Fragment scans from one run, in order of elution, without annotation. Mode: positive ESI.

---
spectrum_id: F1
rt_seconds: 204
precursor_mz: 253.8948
peaks:
  70.0319: 18
  83.0285: 5
  84.0499: 28
  98.9468: 16
  110.0434: 100
  111.0460: 6
  115.0573: 7
  116.9609: 8
  123.0643: 4
  129.0770: 26
  130.9783: 7
  132.9354: 5
  138.0441: 4
  148.9900: 5
  156.0541: 35
  165.0826: 4
  166.0424: 4
  176.0984: 8
  195.0711: 7
  221.1188: 5
  231.1079: 21

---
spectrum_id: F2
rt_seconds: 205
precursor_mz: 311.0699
peaks:
  92.0197: 17
  108.0163: 45
  110.0425: 9
  127.0234: 4
  141.0289: 7
  154.0383: 17
  155.0472: 6
  155.9887: 32
  156.0543: 100
  157.0572: 6
  173.0373: 15
  218.0059: 8
  230.0651: 5
  245.0900: 10
  311.0703: 9

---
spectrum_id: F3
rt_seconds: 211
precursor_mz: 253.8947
peaks:
  70.0320: 18
  72.0468: 7
  84.0498: 34
  93.0143: 11
  95.0305: 10
  98.0301: 7
  98.9465: 7
  110.0433: 100
  111.0484: 8
  112.0594: 7
  115.0627: 8
  129.0774: 16
  130.9775: 8
  134.9701: 6
  148.9886: 6
  156.0561: 28
  169.0765: 7
  176.0992: 11
  183.1295: 11
  195.0679: 16
  195.0956: 9
  231.1097: 21

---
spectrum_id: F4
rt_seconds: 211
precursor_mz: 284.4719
peaks:
  70.0320: 11
  83.0294: 8
  93.0144: 6
  110.0436: 100
  111.0473: 5
  112.0596: 6
  115.0598: 10
  129.0761: 5
  138.0411: 7
  152.0472: 6
  156.0540: 42
  162.0810: 8
  166.0397: 7
  169.0760: 8
  185.0837: 7
  207.1056: 11
  211.1017: 49
  217.0916: 10
  228.1290: 15
  231.1076: 10
  235.1032: 26
  253.1151: 8

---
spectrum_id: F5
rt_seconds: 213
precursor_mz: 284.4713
peaks:
  70.0316: 16
  83.0290: 7
  93.0147: 7
  110.0436: 100
  111.0471: 5
  112.0584: 4
  115.0595: 6
  152.0496: 6
  156.0547: 43
  162.0795: 9
  166.0383: 11
  169.0772: 8
  185.0835: 10
  195.0696: 5
  207.1071: 14
  211.1005: 52
  212.1028: 6
  217.0924: 10
  228.1293: 15
  231.1077: 8
  235.1042: 27
  253.1140: 7

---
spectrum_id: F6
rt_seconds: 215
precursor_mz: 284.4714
peaks:
  70.0316: 19
  84.0482: 6
  110.0430: 100
  111.0478: 6
  112.0580: 6
  148.9876: 6
  152.0477: 7
  156.0542: 57
  162.0795: 12
  166.0385: 10
  167.0691: 6
  169.0780: 8
  185.0845: 5
  207.1048: 15
  211.1009: 62
  212.1026: 7
  217.0916: 16
  228.1297: 17
  231.1073: 15
  235.1022: 33
  236.1042: 6
  253.1150: 6

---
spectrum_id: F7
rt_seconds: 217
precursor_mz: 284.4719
peaks:
  70.0312: 21
  93.0142: 6
  95.0327: 5
  110.0433: 100
  111.0451: 11
  124.0599: 5
  130.9777: 8
  138.0416: 8
  156.0538: 45
  166.0379: 11
  167.0713: 6
  169.0823: 8
  185.0826: 12
  194.0746: 6
  207.1066: 17
  211.1007: 54
  212.1053: 9
  217.0913: 7
  228.1304: 18
  231.1081: 8
  235.1033: 38
  253.1163: 10

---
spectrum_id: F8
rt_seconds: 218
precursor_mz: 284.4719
peaks:
  70.0320: 19
  84.0505: 5
  93.0145: 7
  110.0431: 100
  111.0464: 14
  112.0589: 8
  122.0451: 5
  138.0414: 4
  152.0485: 7
  156.0542: 47
  162.0804: 8
  169.0837: 9
  185.0825: 8
  195.0669: 5
  207.1081: 10
  211.1017: 35
  217.0893: 4
  228.1289: 9
  231.1099: 7
  235.1005: 19
  253.1161: 7
  266.1541: 4

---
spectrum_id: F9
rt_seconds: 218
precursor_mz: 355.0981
peaks:
  84.0506: 13
  98.9466: 42
  108.0172: 20
  110.0436: 33
  116.9576: 18
  129.0769: 13
  155.9901: 16
  168.0543: 30
  186.0454: 33
  187.0526: 30
  200.0630: 36
  229.0541: 30
  242.0737: 18
  243.0723: 82
  244.0796: 74
  257.0880: 54
  258.0937: 16
  259.1045: 100
  274.9620: 15
  292.9753: 12
  305.0584: 91
  306.0583: 16

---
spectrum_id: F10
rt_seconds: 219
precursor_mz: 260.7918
peaks:
  70.0323: 16
  98.9458: 100
  110.0433: 53
  111.0492: 5
  112.0600: 4
  116.9595: 29
  120.0541: 7
  130.9766: 12
  134.9709: 7
  148.9889: 5
  152.9852: 6
  156.0544: 19
  158.9755: 8
  162.0799: 10
  167.0012: 5
  176.9891: 13
  194.9988: 8
  195.0689: 9
  207.1038: 5
  235.1030: 10
  253.1193: 5

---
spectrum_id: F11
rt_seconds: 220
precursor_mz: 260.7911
peaks:
  70.0297: 16
  93.0175: 7
  98.9459: 100
  110.0433: 92
  111.0498: 9
  112.0581: 10
  116.9588: 40
  130.9760: 19
  134.9718: 25
  139.9764: 7
  148.9878: 12
  152.9837: 9
  156.0543: 24
  158.9802: 6
  162.0829: 7
  163.0819: 6
  166.0400: 6
  166.9992: 8
  176.9889: 11
  207.1080: 21
  235.1028: 20
  249.1311: 5

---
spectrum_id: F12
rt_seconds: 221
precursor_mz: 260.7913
peaks:
  70.0318: 13
  84.0503: 10
  93.0169: 9
  95.0294: 13
  98.9464: 100
  110.0434: 61
  111.0460: 12
  116.9599: 43
  120.0530: 12
  130.9759: 34
  134.9725: 19
  136.0525: 10
  148.9889: 20
  152.9835: 9
  156.0549: 41
  157.9901: 11
  162.0812: 14
  167.0009: 11
  194.9989: 17
  207.1061: 8
  235.0541: 9
  235.1021: 26

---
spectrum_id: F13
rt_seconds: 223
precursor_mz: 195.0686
peaks:
  83.0287: 8
  109.0120: 5
  110.0440: 26
  123.0168: 17
  138.0417: 100
  195.0691: 25

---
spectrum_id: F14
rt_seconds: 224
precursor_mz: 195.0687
peaks:
  83.0295: 7
  109.0121: 6
  110.0436: 27
  123.0167: 16
  138.0417: 100
  139.0448: 5
  195.0683: 28

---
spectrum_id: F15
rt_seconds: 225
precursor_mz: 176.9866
peaks:
  98.9468: 12
  116.9609: 13
  134.9717: 22
  150.0213: 14
  152.0397: 100

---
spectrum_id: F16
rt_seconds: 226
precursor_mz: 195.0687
peaks:
  83.0291: 8
  110.0437: 26
  123.0165: 16
  138.0417: 100
  195.0685: 25

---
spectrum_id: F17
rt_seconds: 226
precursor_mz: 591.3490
peaks:
  117.0431: 4
  233.1167: 21
  278.1772: 100
  279.1807: 25

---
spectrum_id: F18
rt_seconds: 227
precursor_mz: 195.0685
peaks:
  83.0290: 8
  109.0113: 5
  110.0436: 28
  123.0164: 13
  138.0416: 100
  195.0683: 28

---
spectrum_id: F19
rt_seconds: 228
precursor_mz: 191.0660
peaks:
  83.0302: 5
  109.0119: 3
  110.0433: 15
  115.0275: 3
  123.0167: 8
  138.0417: 43
  152.0395: 6
  165.0482: 39
  166.0524: 4
  178.0575: 7
  189.0499: 71
  191.0660: 100

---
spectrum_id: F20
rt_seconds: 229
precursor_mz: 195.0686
peaks:
  83.0286: 8
  109.0117: 5
  110.0433: 26
  123.0165: 16
  138.0417: 100
  139.0441: 4
  195.0687: 24

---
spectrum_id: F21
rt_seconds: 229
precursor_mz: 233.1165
peaks:
  91.0239: 41
  105.0408: 25
  115.0271: 14
  117.0428: 36
  128.0357: 8
  129.0439: 16
  141.0457: 11
  155.0630: 27
  178.0574: 36
  190.0572: 18
  191.0665: 78
  192.0724: 20
  202.0582: 19
  203.0666: 95
  204.0744: 64
  205.0824: 45
  215.0683: 10
  216.0761: 11
  217.0840: 47
  218.0915: 100
  219.0949: 12
  233.1158: 45

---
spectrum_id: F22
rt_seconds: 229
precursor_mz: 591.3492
peaks:
  233.1167: 21
  278.1769: 100
  279.1802: 26

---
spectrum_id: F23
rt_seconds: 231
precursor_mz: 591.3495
peaks:
  117.0433: 4
  233.1166: 20
  278.1771: 100
  279.1803: 26

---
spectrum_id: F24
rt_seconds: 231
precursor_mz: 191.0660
peaks:
  69.0121: 5
  83.0277: 9
  98.9467: 5
  109.0128: 5
  110.0425: 20
  115.0272: 4
  116.9602: 3
  123.0165: 17
  138.0413: 72
  152.0397: 6
  165.0477: 51
  178.0559: 5
  189.0502: 66
  191.0659: 100

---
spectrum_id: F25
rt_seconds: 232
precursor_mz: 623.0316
peaks:
  269.9237: 6
  287.9348: 5
  289.9312: 7
  290.9153: 4
  329.9482: 5
  331.9435: 13
  333.9405: 4
  351.9520: 10
  353.9472: 4
  373.9561: 5
  393.9642: 26
  395.9607: 6
  413.9705: 16
  415.9665: 14
  455.9828: 20
  457.9800: 5
  475.9894: 24
  477.9849: 38
  540.0037: 100
  541.0059: 9
  558.0152: 33
  623.0311: 73

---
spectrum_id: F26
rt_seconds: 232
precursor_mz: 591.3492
peaks:
  91.0240: 4
  191.0668: 4
  233.1162: 20
  234.1219: 5
  278.1765: 100
  279.1799: 30

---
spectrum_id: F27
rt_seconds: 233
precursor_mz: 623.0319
peaks:
  269.9229: 6
  289.9310: 8
  290.9151: 5
  291.9270: 5
  329.9487: 5
  331.9428: 12
  333.9404: 5
  351.9506: 9
  353.9457: 5
  373.9577: 5
  393.9637: 26
  413.9709: 17
  415.9660: 13
  455.9821: 20
  457.9788: 7
  475.9887: 22
  477.9853: 36
  478.9858: 4
  540.0036: 100
  541.0065: 9
  558.0148: 32
  623.0309: 76

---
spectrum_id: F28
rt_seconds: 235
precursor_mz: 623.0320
peaks:
  269.9234: 5
  287.9356: 4
  289.9306: 9
  290.9145: 5
  291.9279: 4
  311.9377: 5
  329.9492: 4
  331.9435: 15
  333.9395: 4
  351.9507: 10
  373.9567: 5
  393.9637: 24
  413.9699: 17
  415.9654: 14
  455.9834: 20
  457.9777: 6
  475.9897: 24
  477.9849: 42
  540.0037: 100
  541.0056: 8
  558.0150: 34
  623.0312: 72

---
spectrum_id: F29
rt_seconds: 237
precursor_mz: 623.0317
peaks:
  125.9654: 5
  269.9232: 5
  289.9308: 9
  290.9149: 5
  311.9366: 5
  329.9484: 5
  331.9439: 14
  333.9406: 5
  351.9503: 11
  353.9466: 4
  393.9641: 26
  395.9598: 5
  413.9706: 18
  415.9659: 14
  455.9836: 22
  457.9780: 7
  475.9899: 23
  477.9846: 37
  540.0040: 100
  541.0076: 9
  558.0148: 34
  623.0313: 74

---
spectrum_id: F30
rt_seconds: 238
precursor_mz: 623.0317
peaks:
  269.9243: 5
  287.9349: 5
  289.9308: 8
  290.9150: 5
  291.9274: 5
  329.9481: 5
  331.9436: 14
  351.9509: 9
  353.9470: 6
  373.9561: 6
  393.9640: 27
  395.9606: 4
  413.9711: 15
  415.9662: 15
  455.9831: 20
  457.9796: 7
  475.9896: 25
  477.9854: 39
  540.0038: 100
  541.0060: 11
  558.0149: 34
  623.0312: 77

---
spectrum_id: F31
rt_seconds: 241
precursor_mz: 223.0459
peaks:
  84.0480: 5
  98.9473: 10
  110.0451: 7
  118.9926: 5
  130.9767: 5
  137.0026: 4
  151.0006: 8
  164.9626: 5
  169.0123: 13
  190.9824: 54
  191.9821: 9
  192.9803: 9
  194.9757: 8
  196.9529: 12
  207.0138: 59
  208.0145: 4
  208.9942: 100
  209.9932: 12
  210.9883: 9
  214.9693: 10

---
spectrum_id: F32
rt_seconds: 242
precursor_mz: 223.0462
peaks:
  110.0430: 20
  151.0008: 8
  169.0134: 8
  190.9819: 83
  191.9823: 13
  196.9579: 10
  198.9742: 8
  207.0138: 64
  208.0157: 8
  208.9931: 100
  209.9922: 12
  210.9902: 21

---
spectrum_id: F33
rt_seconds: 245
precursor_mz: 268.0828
peaks:
  98.9482: 10
  156.0575: 11
  168.0577: 10
  184.0919: 100
  185.0976: 8
  195.0682: 7
  196.0934: 6
  211.1265: 6
  212.0895: 71
  213.0923: 9
  268.0843: 91

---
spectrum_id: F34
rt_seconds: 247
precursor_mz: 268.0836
peaks:
  156.0595: 5
  184.0921: 84
  185.0965: 12
  212.0901: 58
  213.0933: 8
  240.0888: 4
  268.0827: 100

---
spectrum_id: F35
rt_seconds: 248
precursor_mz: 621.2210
peaks:
  322.0945: 100
  323.0978: 21
  540.0040: 11

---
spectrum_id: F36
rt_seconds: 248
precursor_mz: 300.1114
peaks:
  184.0921: 12
  212.0894: 19
  268.0831: 100
  269.0865: 15
  286.0942: 6

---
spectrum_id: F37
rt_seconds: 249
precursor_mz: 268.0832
peaks:
  156.0580: 4
  184.0921: 100
  185.0959: 14
  212.0892: 65
  213.0929: 7
  268.0829: 94

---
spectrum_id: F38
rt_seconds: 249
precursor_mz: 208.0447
peaks:
  70.0313: 32
  70.9478: 25
  84.0486: 8
  86.0643: 12
  92.9928: 8
  98.0307: 34
  112.0014: 12
  114.0634: 40
  127.0601: 8
  138.1021: 41
  154.0508: 45
  155.1323: 24
  156.0567: 14
  179.0968: 10
  183.1302: 43
  184.0918: 100
  197.0368: 16

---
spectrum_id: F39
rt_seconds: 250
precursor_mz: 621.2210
peaks:
  322.0948: 100
  323.0979: 22
  331.9438: 4
  393.9646: 7
  413.9700: 5
  415.9664: 5
  455.9823: 6
  475.9895: 7
  477.9854: 12
  540.0037: 34
  541.0062: 4
  558.0146: 10

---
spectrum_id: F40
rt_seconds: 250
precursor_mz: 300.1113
peaks:
  184.0923: 12
  212.0894: 19
  268.0830: 100
  269.0867: 14
  286.0942: 7

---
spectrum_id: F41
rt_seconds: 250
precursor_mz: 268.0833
peaks:
  156.0571: 5
  184.0917: 100
  185.0954: 12
  212.0888: 60
  213.0925: 10
  268.0831: 95

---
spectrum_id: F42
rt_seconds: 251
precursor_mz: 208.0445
peaks:
  70.0312: 68
  70.9488: 35
  86.0644: 73
  88.9591: 17
  98.0303: 97
  98.9466: 17
  114.0623: 75
  127.0596: 19
  138.1041: 74
  154.0517: 100
  155.1318: 45
  162.0723: 17
  163.0033: 16
  166.1016: 20
  183.1287: 70
  184.0923: 80

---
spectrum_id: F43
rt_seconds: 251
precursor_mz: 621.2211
peaks:
  322.0946: 100
  323.0977: 22
  393.9627: 6
  455.9823: 5
  475.9896: 5
  477.9851: 10
  540.0035: 28
  558.0146: 9

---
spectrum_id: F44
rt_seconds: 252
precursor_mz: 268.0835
peaks:
  156.0592: 8
  184.0921: 100
  185.0961: 12
  196.0933: 5
  212.0894: 63
  213.0931: 5
  268.0831: 78

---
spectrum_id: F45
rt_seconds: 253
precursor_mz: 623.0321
peaks:
  269.9220: 6
  287.9357: 5
  289.9311: 7
  290.9156: 4
  322.0945: 47
  323.0968: 8
  329.9483: 5
  331.9448: 12
  351.9519: 9
  353.9471: 5
  373.9562: 5
  393.9636: 25
  413.9698: 16
  415.9668: 15
  455.9828: 21
  457.9793: 8
  475.9906: 24
  477.9854: 39
  540.0037: 100
  541.0073: 9
  558.0148: 33
  623.0320: 78

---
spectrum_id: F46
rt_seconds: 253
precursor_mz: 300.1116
peaks:
  184.0921: 10
  212.0891: 18
  268.0835: 100
  269.0866: 15
  286.0946: 7

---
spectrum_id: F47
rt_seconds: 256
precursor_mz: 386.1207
peaks:
  106.0368: 8
  108.0160: 7
  130.9757: 5
  138.0403: 5
  148.9882: 5
  155.9886: 9
  157.0263: 6
  195.0681: 11
  202.0786: 7
  214.0678: 4
  215.0738: 9
  229.0919: 100
  230.0987: 41
  231.1074: 42
  232.1110: 7
  293.0579: 6
  386.1192: 36

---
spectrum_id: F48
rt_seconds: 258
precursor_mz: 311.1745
peaks:
  98.9458: 11
  108.0174: 6
  110.0425: 7
  111.0161: 18
  125.0353: 5
  135.0170: 6
  153.0308: 33
  154.0377: 5
  156.0565: 6
  163.0881: 6
  181.0258: 4
  181.1031: 12
  191.0872: 22
  209.0996: 100
  210.1016: 11
  237.0936: 7

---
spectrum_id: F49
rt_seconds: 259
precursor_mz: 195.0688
peaks:
  83.0288: 8
  109.0116: 6
  110.0436: 30
  123.0164: 16
  138.0418: 100
  195.0684: 25

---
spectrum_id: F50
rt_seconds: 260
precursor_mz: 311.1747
peaks:
  81.0378: 6
  98.9466: 11
  110.0428: 6
  111.0176: 7
  116.9583: 7
  123.0556: 5
  125.0349: 7
  129.0753: 5
  134.9711: 6
  153.0322: 18
  156.0524: 5
  181.0291: 7
  181.1004: 8
  191.0893: 17
  209.0989: 100
  210.0998: 11
  237.0981: 23
  238.0665: 4
  247.0463: 5

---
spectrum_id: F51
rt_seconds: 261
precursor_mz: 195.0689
peaks:
  83.0288: 8
  109.0122: 4
  110.0437: 29
  123.0164: 15
  138.0418: 100
  139.0446: 4
  195.0686: 26

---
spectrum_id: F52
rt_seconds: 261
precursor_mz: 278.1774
peaks:
  91.0238: 54
  103.0253: 9
  105.0418: 65
  115.0277: 17
  117.0429: 81
  129.0438: 24
  155.0624: 33
  178.0577: 30
  179.0657: 60
  180.0685: 10
  191.0661: 100
  192.0721: 30
  193.0805: 19
  203.0669: 39
  204.0758: 40
  205.0816: 48
  206.0901: 11
  217.0837: 14
  218.0918: 72
  219.0957: 11
  233.1149: 69
  278.1757: 30

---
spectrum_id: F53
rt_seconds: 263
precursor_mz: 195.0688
peaks:
  83.0290: 7
  109.0119: 6
  110.0435: 30
  123.0170: 15
  138.0418: 100
  139.0446: 5
  184.0919: 6
  195.0682: 29

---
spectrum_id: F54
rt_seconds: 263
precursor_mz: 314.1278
peaks:
  184.0923: 7
  212.0894: 13
  268.0832: 100
  269.0866: 15
  286.0948: 5

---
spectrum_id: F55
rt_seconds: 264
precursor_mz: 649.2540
peaks:
  333.1027: 9
  336.1119: 100
  337.1143: 53
  338.1171: 6
  342.1079: 13

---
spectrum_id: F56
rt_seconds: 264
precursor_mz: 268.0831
peaks:
  184.0922: 100
  185.0956: 13
  212.0893: 63
  213.0927: 8
  268.0830: 93

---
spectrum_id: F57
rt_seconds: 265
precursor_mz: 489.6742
peaks:
  268.0837: 17
  314.0753: 16
  319.0863: 9
  328.0915: 37
  329.0941: 4
  333.1028: 34
  334.1035: 5
  342.1078: 100
  343.1101: 13
  489.6740: 9

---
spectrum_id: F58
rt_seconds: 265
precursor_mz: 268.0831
peaks:
  156.0585: 5
  184.0925: 100
  185.0961: 13
  212.0896: 63
  213.0931: 7
  268.0831: 91

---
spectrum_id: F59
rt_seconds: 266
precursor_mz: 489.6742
peaks:
  268.0838: 15
  314.0754: 15
  319.0871: 8
  328.0917: 38
  329.0952: 5
  333.1027: 31
  334.1032: 4
  342.1078: 100
  343.1104: 14
  489.6735: 8

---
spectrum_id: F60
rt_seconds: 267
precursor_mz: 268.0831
peaks:
  184.0923: 100
  185.0957: 12
  212.0894: 68
  213.0929: 8
  268.0832: 99

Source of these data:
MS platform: impact HD
Run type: pooled QC
Project: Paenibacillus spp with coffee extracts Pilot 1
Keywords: Paenibacillus, Coffee
